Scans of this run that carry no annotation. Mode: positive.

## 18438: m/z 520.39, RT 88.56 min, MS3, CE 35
mass | 184.0359 | 502.4780
Int. | 16 | 100

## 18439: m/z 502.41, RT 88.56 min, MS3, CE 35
mass | 162.9851 | 263.2510 | 319.3256 | 443.4258 | 444.3955
Int. | 8 | 3 | 13 | 100 | 13

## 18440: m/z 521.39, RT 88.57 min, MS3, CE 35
mass | 184.0198 | 185.1127 | 502.9570 | 503.5720
Int. | 16 | 3 | 4 | 100

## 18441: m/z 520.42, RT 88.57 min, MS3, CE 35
mass | 184.0566 | 502.4711
Int. | 9 | 100

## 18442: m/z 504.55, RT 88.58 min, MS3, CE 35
mass | 264.4297 | 444.3249 | 445.3924
Int. | 5 | 35 | 100

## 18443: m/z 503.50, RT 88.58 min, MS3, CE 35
mass | 308.4633 | 443.3409 | 444.2988 | 445.4122
Int. | 3 | 14 | 100 | 29

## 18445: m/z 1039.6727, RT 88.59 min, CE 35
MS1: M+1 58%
mass | 502.4224 | 503.5438 | 520.3754 | 521.4420 | 534.3964 | 623.3004
Int. | 35 | 8 | 100 | 19 | 5 | 9

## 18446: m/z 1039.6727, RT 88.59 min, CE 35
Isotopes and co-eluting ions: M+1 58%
mass | 502.4243 | 503.4385 | 504.5542 | 520.3995 | 521.3634 | 522.3974 | 534.4330 | 535.3868 | 623.3325 | 624.3047
Int. | 33 | 32 | 10 | 86 | 100 | 25 | 7 | 8 | 9 | 13

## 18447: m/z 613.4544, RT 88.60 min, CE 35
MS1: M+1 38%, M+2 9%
mass | 398.3181 | 426.2805 | 443.1653
Int. | 9 | 100 | 9

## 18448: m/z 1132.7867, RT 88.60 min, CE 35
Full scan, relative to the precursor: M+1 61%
mass | 731.1506 | 863.9540 | 1063.4590
Int. | 100 | 24 | 45

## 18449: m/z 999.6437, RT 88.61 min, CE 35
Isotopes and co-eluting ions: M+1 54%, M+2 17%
mass | 399.5984 | 556.6385 | 982.8103
Int. | 100 | 79 | 90

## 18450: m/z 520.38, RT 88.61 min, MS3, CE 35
mass | 183.9957 | 502.5497
Int. | 16 | 100

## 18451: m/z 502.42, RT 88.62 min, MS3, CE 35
mass | 186.6867 | 429.5791 | 443.3027
Int. | 4 | 4 | 100

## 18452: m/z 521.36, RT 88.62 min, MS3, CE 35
mass | 184.0884 | 503.4343
Int. | 19 | 100

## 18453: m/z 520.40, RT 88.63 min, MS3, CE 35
mass | 184.0565 | 502.4122
Int. | 18 | 100

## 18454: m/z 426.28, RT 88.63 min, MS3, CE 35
mass | 327.3279 | 398.3532
Int. | 7 | 100

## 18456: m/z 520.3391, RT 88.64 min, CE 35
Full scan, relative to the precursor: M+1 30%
mass | 183.9884 | 502.4537 | 503.4734
Int. | 18 | 100 | 36

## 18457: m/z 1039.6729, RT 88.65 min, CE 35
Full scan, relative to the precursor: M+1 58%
mass | 502.3866 | 503.4655 | 504.5120 | 520.3988 | 521.3767 | 522.4667 | 534.4733 | 535.3245 | 623.4046 | 624.3361
Int. | 35 | 32 | 6 | 100 | 93 | 12 | 6 | 8 | 11 | 12

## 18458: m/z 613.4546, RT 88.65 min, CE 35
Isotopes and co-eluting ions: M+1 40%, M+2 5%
mass | 398.2364 | 412.1884 | 426.3140 | 443.2744
Int. | 7 | 6 | 100 | 10

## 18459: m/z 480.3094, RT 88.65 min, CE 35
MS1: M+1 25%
mass | 339.3505 | 419.3524 | 462.2106
Int. | 45 | 9 | 100

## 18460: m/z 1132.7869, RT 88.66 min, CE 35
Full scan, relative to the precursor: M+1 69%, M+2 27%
mass | 615.7134 | 906.6412 | 911.6853 | 986.0803 | 1088.6326 | 1101.2919 | 1108.8510 | 1113.5338
Int. | 24 | 26 | 32 | 29 | 98 | 100 | 97 | 66

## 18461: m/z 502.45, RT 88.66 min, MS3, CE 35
mass | 307.3419 | 443.2766 | 444.3058
Int. | 3 | 100 | 12

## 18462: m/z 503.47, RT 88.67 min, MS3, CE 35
mass | 443.3574 | 444.3592
Int. | 15 | 100

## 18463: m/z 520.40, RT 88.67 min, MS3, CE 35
mass | 184.0485 | 502.4622
Int. | 19 | 100

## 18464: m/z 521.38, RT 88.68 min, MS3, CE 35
mass | 183.9306 | 503.4693
Int. | 17 | 100

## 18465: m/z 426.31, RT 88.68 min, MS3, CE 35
mass | 327.2802 | 398.2494
Int. | 9 | 100

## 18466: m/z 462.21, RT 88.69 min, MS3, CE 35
mass | 265.1347 | 279.3504 | 308.3682 | 419.2067 | 444.4778
Int. | 14 | 4 | 8 | 100 | 4

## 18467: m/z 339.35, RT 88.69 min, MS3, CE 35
mass | 111.0174 | 120.9590 | 122.9093 | 124.8175 | 135.1001 | 139.0896 | 149.0453 | 151.1586 | 159.1436 | 163.1404 | 177.0721 | 191.2402 | 247.2683 | 265.3435
Int. | 18 | 36 | 15 | 18 | 75 | 28 | 100 | 15 | 16 | 28 | 31 | 47 | 50 | 46

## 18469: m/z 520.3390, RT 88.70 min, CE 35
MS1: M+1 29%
mass | 184.0266 | 502.4444 | 503.4374
Int. | 21 | 100 | 45

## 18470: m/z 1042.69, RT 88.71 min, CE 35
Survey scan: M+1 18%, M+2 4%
mass | 502.4229 | 503.4628 | 504.4500 | 505.4466 | 520.3517 | 521.3585 | 522.3635 | 523.4587 | 534.4214 | 535.4307 | 536.4937 | 624.3885 | 625.4067 | 982.6810
Int. | 31 | 34 | 26 | 5 | 71 | 100 | 76 | 21 | 5 | 11 | 4 | 9 | 11 | 4

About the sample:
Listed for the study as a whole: food metagenome, blank sample
MS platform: LTQ-FT (Thermo Fisher Scientific)
Run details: food: Natto; organism: food metagenome
Project: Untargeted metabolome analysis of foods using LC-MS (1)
